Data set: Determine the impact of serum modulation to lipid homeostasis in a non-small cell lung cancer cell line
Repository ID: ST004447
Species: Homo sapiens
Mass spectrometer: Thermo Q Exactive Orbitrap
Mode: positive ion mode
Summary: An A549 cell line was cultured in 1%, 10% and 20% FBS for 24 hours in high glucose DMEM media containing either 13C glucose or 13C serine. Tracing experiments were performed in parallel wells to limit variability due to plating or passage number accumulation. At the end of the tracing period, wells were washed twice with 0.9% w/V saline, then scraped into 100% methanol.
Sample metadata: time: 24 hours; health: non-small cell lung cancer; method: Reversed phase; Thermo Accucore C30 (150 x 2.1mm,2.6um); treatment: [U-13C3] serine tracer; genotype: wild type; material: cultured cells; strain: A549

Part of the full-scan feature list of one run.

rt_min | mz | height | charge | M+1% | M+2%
21.31 | 647.559 | 1.1e6 | 1 | 37 | 7
21.32 | 668.619 | 9.2e5 | 1 | 41 | -
21.33 | 583.566 | 2.3e6 | 1 | 40 | 7
21.33 | 605.548 | 1.6e6 | 1 | 34 | -
21.33 | 600.593 | 1.1e6 | 1 | 38 | 5
21.38 | 1350.374 | 9.0e6 | 1 | 133 | -
21.44 | 832.670 | 8.7e5 | 1 | 44 | 10
21.45 | 650.645 | 6.1e6 | - | - | -
21.45 | 674.633 | 3.2e6 | 1 | 32 | 7
21.46 | 652.652 | 8.9e6 | 1 | 40 | 7
21.46 | 651.648 | 4.3e6 | - | - | -
21.46 | 634.641 | 3.3e6 | 1 | 33 | 7
21.46 | 632.634 | 2.4e6 | 1 | 64 | -
21.46 | 672.627 | 2.0e6 | 1 | 65 | -
21.53 | 732.617 | 8.3e5 | 1 | 50 | 9
21.55 | 699.596 | 2.9e7 | 1 | 46 | 10
21.55 | 744.654 | 1.1e6 | 1 | 46 | 9
21.56 | 721.578 | 5.6e6 | 1 | 42 | 7
21.65 | 898.727 | 2.3e6 | 1 | 51 | 14
21.84 | 872.711 | 2.7e6 | 1 | 48 | 11
21.84 | 584.561 | 1.6e6 | 1 | 35 | 6
21.84 | 696.650 | 8.8e5 | 1 | 39 | -
21.84 | 722.666 | 8.3e5 | 1 | 47 | 11
21.91 | 966.755 | 9.4e5 | 1 | 72 | 27
21.98 | 882.734 | 4.4e6 | 1 | 59 | 15
22.16 | 736.647 | 1.1e6 | 1 | 41 | 11
22.17 | 731.692 | 9.0e6 | 1 | 46 | 10
22.17 | 762.662 | 2.5e6 | 1 | 45 | 12
22.18 | 757.708 | 1.7e7 | 1 | 50 | 12
22.18 | 512.472 | 8.2e5 | 1 | 31 | -
22.20 | 866.723 | 1.5e6 | 1 | 58 | 18
22.24 | 892.739 | 1.3e6 | 1 | 62 | -
22.45 | 750.697 | 7.5e5 | 1 | 47 | 10
22.49 | 994.786 | 4.6e6 | 1 | 65 | 24
22.51 | 968.771 | 5.3e6 | 1 | 67 | 24
22.54 | 740.676 | 1.0e6 | 1 | 47 | 11
22.54 | 792.707 | 9.1e5 | 1 | 52 | 15
22.72 | 996.801 | 2.8e6 | 1 | 74 | 24
22.72 | 944.770 | 1.0e6 | 1 | 60 | -
22.74 | 970.786 | 4.0e6 | 1 | 65 | 21
22.74 | 900.741 | 1.6e6 | 1 | 53 | -
22.76 | 785.738 | 2.2e7 | 1 | 53 | 13
22.76 | 540.503 | 8.7e5 | 1 | 38 | -
22.77 | 790.693 | 3.0e6 | 1 | 48 | -
22.79 | 920.770 | 1.2e7 | 1 | 64 | 19
22.79 | 925.725 | 1.1e6 | 1 | 63 | -
22.80 | 899.709 | 1.6e6 | 1 | 61 | 18
22.81 | 894.754 | 1.7e7 | 1 | 63 | 19
22.81 | 880.718 | 8.2e6 | 1 | 64 | 18
22.81 | 885.672 | 9.0e5 | 1 | 62 | 20
22.82 | 868.739 | 6.8e6 | 1 | 61 | -
22.86 | 1022.816 | 1.8e6 | 1 | 70 | 29
22.90 | 996.801 | 3.4e6 | 1 | 69 | -
22.90 | 946.786 | 2.8e6 | 1 | 58 | -
23.06 | 896.770 | 5.0e6 | 1 | 59 | -
23.06 | 870.755 | 2.6e6 | 1 | 56 | -
23.09 | 934.785 | 1.3e6 | 1 | 63 | 21
23.12 | 908.770 | 1.9e6 | 1 | 55 | -
23.13 | 820.739 | 8.5e6 | 1 | 56 | -
23.14 | 998.817 | 2.5e6 | 1 | 67 | 24
23.14 | 799.678 | 8.6e5 | 1 | 51 | 17
23.15 | 794.723 | 6.9e6 | 1 | 50 | 12
23.15 | 825.694 | 1.0e6 | - | - | -
23.17 | 768.707 | 2.7e6 | 1 | 49 | 12
23.17 | 972.801 | 2.1e6 | 1 | 65 | -
23.20 | 922.786 | 6.1e6 | 1 | 59 | 18
23.21 | 846.755 | 5.1e6 | 1 | 52 | 13
23.29 | 1024.831 | 8.5e5 | 1 | 76 | -
23.32 | 752.712 | 8.6e5 | 1 | 48 | 12
23.40 | 972.800 | 9.6e5 | 1 | 72 | -
23.41 | 953.755 | 2.5e6 | 1 | 65 | 21
23.42 | 948.800 | 2.7e7 | 1 | 68 | 24
23.45 | 927.740 | 5.0e6 | 1 | 61 | 21
23.45 | 860.769 | 1.1e6 | 1 | 60 | 19
23.45 | 700.626 | 9.6e5 | 1 | 55 | 13
23.46 | 922.785 | 5.6e7 | 1 | 67 | 24
23.46 | 834.754 | 2.2e6 | 1 | 53 | 17
23.46 | 943.714 | 1.5e6 | 1 | 57 | 23
23.48 | 808.738 | 1.3e6 | 1 | 58 | 15
23.49 | 974.816 | 1.8e6 | - | - | -
23.49 | 540.503 | 8.3e5 | 1 | 36 | -
23.50 | 813.769 | 2.6e7 | 1 | 55 | 14
23.50 | 896.770 | 2.1e7 | 1 | 63 | 27
23.50 | 818.724 | 3.0e6 | 1 | 47 | -
23.51 | 901.724 | 1.9e6 | 1 | 58 | -
23.52 | 872.770 | 2.8e6 | 1 | 59 | 17
23.52 | 975.819 | 1.2e6 | - | - | -
23.52 | 782.722 | 8.9e5 | 1 | 54 | 15
23.59 | 1000.832 | 8.7e5 | 1 | 70 | -
23.72 | 924.801 | 1.7e7 | 1 | 63 | 20
23.72 | 929.756 | 1.8e6 | 1 | 64 | 22
23.75 | 903.740 | 9.2e5 | 1 | 62 | -
23.76 | 898.785 | 9.0e6 | 1 | 57 | -
23.77 | 874.785 | 1.7e7 | 1 | 59 | 18
23.77 | 879.740 | 1.7e6 | 1 | 59 | 20
23.79 | 869.698 | 8.7e5 | - | - | -
23.80 | 848.769 | 4.0e7 | 1 | 60 | 19
23.80 | 853.724 | 4.2e6 | 1 | 54 | 17
23.81 | 936.800 | 1.5e6 | 1 | 66 | -
23.81 | 549.487 | 9.3e5 | 1 | 39 | -
23.82 | 976.832 | 6.4e6 | 1 | 64 | 22
23.83 | 822.754 | 3.4e7 | 1 | 59 | 16
23.83 | 827.709 | 3.6e6 | 1 | 50 | 14
23.83 | 622.306 | 7.6e5 | - | - | -
23.87 | 950.816 | 1.7e7 | 1 | 70 | 21
23.87 | 955.771 | 1.3e6 | 1 | 68 | 20
23.87 | 801.693 | 1.2e6 | 1 | 52 | 15
23.88 | 796.738 | 1.2e7 | 1 | 51 | 13
23.88 | 901.804 | 3.4e6 | - | - | -
23.92 | 1002.847 | 7.6e5 | 1 | 70 | -
24.07 | 893.833 | 1.4e7 | 1 | 58 | 15
24.07 | 938.817 | 7.6e5 | 1 | 69 | 22
24.10 | 888.801 | 2.5e6 | 1 | 59 | 19
24.15 | 862.785 | 6.4e6 | 1 | 59 | 16
24.16 | 841.801 | 2.8e7 | 1 | 54 | 15
24.16 | 846.756 | 2.9e6 | 1 | 51 | -
24.16 | 840.795 | 7.7e5 | - | - | -
24.17 | 950.817 | 1.8e7 | 1 | 68 | -
24.17 | 919.848 | 7.6e6 | 1 | 62 | 16
24.17 | 955.771 | 1.4e6 | 1 | 67 | -
24.20 | 926.815 | 1.1e7 | 1 | 51 | 14
24.20 | 836.770 | 4.8e6 | 1 | 54 | 14
24.20 | 931.771 | 8.1e5 | 1 | 54 | 21
24.22 | 924.802 | 1.4e7 | 1 | 63 | -
24.23 | 900.801 | 5.8e6 | - | - | -
24.24 | 810.754 | 1.9e6 | 1 | 52 | 14
24.24 | 929.755 | 1.1e6 | 1 | 65 | -
24.26 | 867.817 | 2.0e7 | 1 | 57 | 15
24.26 | 872.772 | 2.2e6 | 1 | 57 | -
24.45 | 907.771 | 2.8e6 | 1 | 61 | 19
24.45 | 914.816 | 1.1e6 | 1 | 67 | 21
24.46 | 902.816 | 3.5e7 | 1 | 62 | 21
24.46 | 952.832 | 8.0e6 | 1 | 66 | 20
24.47 | 603.534 | 1.2e6 | 1 | 46 | 7
24.49 | 900.800 | 2.5e6 | 1 | 64 | -
24.50 | 926.816 | 6.6e6 | 1 | 62 | -
24.51 | 881.755 | 8.2e6 | 1 | 60 | 17
24.51 | 897.729 | 1.8e6 | 1 | 60 | 21
24.52 | 876.801 | 1.0e8 | 1 | 62 | 21
24.53 | 568.296 | 7.6e7 | 1 | 28 | -
24.53 | 320.170 | 1.2e7 | - | - | -
24.53 | 577.518 | 3.3e6 | 1 | 37 | -
24.53 | 1004.863 | 1.5e6 | 1 | 70 | 29
24.56 | 850.785 | 9.1e7 | 1 | 61 | 18
24.56 | 908.805 | 2.0e6 | 1 | 59 | -
24.56 | 871.714 | 1.5e6 | 1 | 56 | 17
24.57 | 855.740 | 7.5e6 | 1 | 55 | 17
24.58 | 930.842 | 8.2e5 | - | - | -
24.59 | 551.503 | 1.6e6 | 1 | 39 | 7
24.60 | 978.847 | 5.5e6 | 1 | 64 | 24
24.60 | 392.191 | 5.5e6 | - | - | -
24.61 | 824.770 | 3.0e7 | 1 | 58 | 16
24.62 | 882.789 | 2.0e6 | 1 | 65 | 19
24.63 | 829.725 | 2.9e6 | 1 | 49 | 15
24.68 | 688.602 | 2.4e6 | 1 | 50 | 11
24.68 | 369.351 | 8.6e5 | 1 | 26 | -
24.79 | 928.834 | 4.2e6 | 1 | 58 | -
24.81 | 838.786 | 9.7e5 | 1 | 54 | -
24.82 | 916.833 | 1.4e6 | 1 | 61 | 17
24.87 | 947.880 | 2.5e6 | 1 | 60 | 18
24.89 | 890.818 | 5.1e6 | 1 | 56 | 14
24.93 | 980.864 | 1.4e6 | - | - | -
24.94 | 714.619 | 4.3e7 | 1 | 55 | 14
24.94 | 369.351 | 9.1e6 | 1 | 30 | 4
24.94 | 719.573 | 5.9e6 | 1 | 49 | 12
24.94 | 864.802 | 4.9e6 | 1 | 56 | 14
24.95 | 954.848 | 2.8e6 | 1 | 61 | 19
24.95 | 978.848 | 1.3e6 | 1 | 65 | -
24.95 | 735.547 | 1.2e6 | 1 | 49 | 12
24.96 | 742.649 | 9.8e5 | 1 | 57 | 18
25.00 | 952.833 | 1.1e6 | 1 | 68 | -
25.03 | 838.786 | 1.5e6 | 1 | 54 | 15
25.11 | 981.867 | 9.0e5 | - | - | -
25.18 | 930.849 | 8.3e6 | 1 | 64 | 17
25.20 | 1006.879 | 1.2e6 | 1 | 74 | -
25.23 | 664.602 | 1.1e6 | 1 | 50 | -
25.25 | 925.761 | 8.0e5 | 1 | 67 | 23
25.27 | 909.788 | 3.7e6 | 1 | 60 | 17
25.28 | 904.833 | 3.9e7 | 1 | 62 | 20
25.33 | 695.573 | 1.2e6 | 1 | 47 | -
25.34 | 878.817 | 5.4e7 | 1 | 62 | 19
25.34 | 690.618 | 1.2e7 | 1 | 51 | 11
25.35 | 883.772 | 5.4e6 | 1 | 57 | 16
25.36 | 899.746 | 9.9e5 | - | - | -
25.37 | 369.351 | 4.2e6 | 1 | 28 | 4
25.38 | 640.317 | 5.0e6 | 1 | 28 | -
25.42 | 852.801 | 2.5e7 | 1 | 58 | 17
25.42 | 857.757 | 2.4e6 | 1 | 55 | 18
25.43 | 716.634 | 8.9e6 | 1 | 53 | 12
25.44 | 910.822 | 1.1e6 | 1 | 65 | 21
25.45 | 721.589 | 9.8e5 | 1 | 52 | 14
25.55 | 956.864 | 1.0e6 | 1 | 65 | 23
25.57 | 747.605 | 1.1e6 | 1 | 57 | 15
25.58 | 742.650 | 9.3e6 | 1 | 54 | 13
25.60 | 1032.895 | 9.1e5 | 1 | 72 | -
25.65 | 918.849 | 1.2e6 | 1 | 64 | 18
25.73 | 862.823 | 1.6e6 | 1 | 54 | 15
25.74 | 892.834 | 2.2e6 | 1 | 52 | 15
25.80 | 647.647 | 2.5e6 | 1 | 41 | 9
25.83 | 836.807 | 2.9e6 | 1 | 51 | 15
